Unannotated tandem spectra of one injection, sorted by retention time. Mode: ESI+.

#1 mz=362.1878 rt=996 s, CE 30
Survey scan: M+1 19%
mz:53.978 int:5.0,
mz:69.938 int:5.1,
mz:104.063 int:4.9,
mz:107.967 int:84.5,
mz:147.081 int:100.0,
mz:192.945 int:19.6,
mz:193.806 int:5.5,
mz:277.919 int:5.2,
mz:285.973 int:5.9,
mz:292.070 int:4.7,
mz:327.869 int:5.5

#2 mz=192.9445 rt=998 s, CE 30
mz:95.086 int:2.8,
mz:107.967 int:100.0,
mz:119.085 int:2.9,
mz:137.096 int:8.0,
mz:151.950 int:3.0,
mz:175.149 int:3.9

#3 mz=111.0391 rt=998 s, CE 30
mz:57.912 int:3.2,
mz:69.070 int:3.8,
mz:70.065 int:7.4,
mz:73.939 int:2.9,
mz:78.999 int:11.8,
mz:88.005 int:100.0,
mz:97.010 int:10.9

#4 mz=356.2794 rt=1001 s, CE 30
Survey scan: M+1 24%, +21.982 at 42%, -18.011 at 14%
mz:55.018 int:5.4,
mz:73.047 int:9.3,
mz:91.058 int:5.5,
mz:107.967 int:100.0,
mz:130.861 int:5.8,
mz:209.188 int:12.2,
mz:356.276 int:13.4

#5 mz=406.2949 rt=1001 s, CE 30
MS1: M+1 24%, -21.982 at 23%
mz:64.442 int:65.4,
mz:80.677 int:75.8,
mz:89.314 int:75.7,
mz:107.967 int:100.0,
mz:128.662 int:61.3,
mz:140.348 int:70.0,
mz:142.222 int:77.9,
mz:300.911 int:92.0

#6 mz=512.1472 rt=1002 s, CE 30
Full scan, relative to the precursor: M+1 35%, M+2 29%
mz:55.902 int:35.5,
mz:62.041 int:32.6,
mz:107.967 int:68.0,
mz:127.031 int:34.0,
mz:133.055 int:35.9,
mz:142.939 int:75.5,
mz:253.261 int:36.6,
mz:343.179 int:35.8,
mz:392.789 int:42.7,
mz:415.035 int:100.0

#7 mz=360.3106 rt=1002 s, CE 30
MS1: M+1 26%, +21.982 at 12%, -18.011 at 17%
mz:67.050 int:80.9,
mz:106.075 int:77.6,
mz:134.155 int:71.7,
mz:205.830 int:83.9,
mz:274.722 int:100.0

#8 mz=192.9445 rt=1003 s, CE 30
mz:107.967 int:100.0,
mz:133.101 int:2.5,
mz:137.097 int:6.0,
mz:151.950 int:2.3,
mz:175.148 int:2.5

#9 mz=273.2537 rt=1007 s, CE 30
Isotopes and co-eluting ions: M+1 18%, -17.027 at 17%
mz:213.047 int:30.9,
mz:228.196 int:100.0

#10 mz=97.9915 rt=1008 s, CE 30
mz:56.965 int:84.9,
mz:72.937 int:31.0,
mz:77.999 int:18.8,
mz:79.055 int:13.8,
mz:81.071 int:100.0,
mz:87.005 int:20.3,
mz:97.990 int:14.6

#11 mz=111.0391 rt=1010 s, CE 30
mz:69.070 int:4.6,
mz:70.065 int:9.1,
mz:77.007 int:3.0,
mz:78.999 int:18.0,
mz:88.005 int:100.0,
mz:97.010 int:9.6

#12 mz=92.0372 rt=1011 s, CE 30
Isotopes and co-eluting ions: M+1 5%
mz:52.019 int:100.0,
mz:64.077 int:4.8,
mz:65.026 int:6.4,
mz:89.002 int:16.3,
mz:92.037 int:13.4

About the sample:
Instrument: Thermo Q Exactive Orbitrap
Run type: pooled QC
This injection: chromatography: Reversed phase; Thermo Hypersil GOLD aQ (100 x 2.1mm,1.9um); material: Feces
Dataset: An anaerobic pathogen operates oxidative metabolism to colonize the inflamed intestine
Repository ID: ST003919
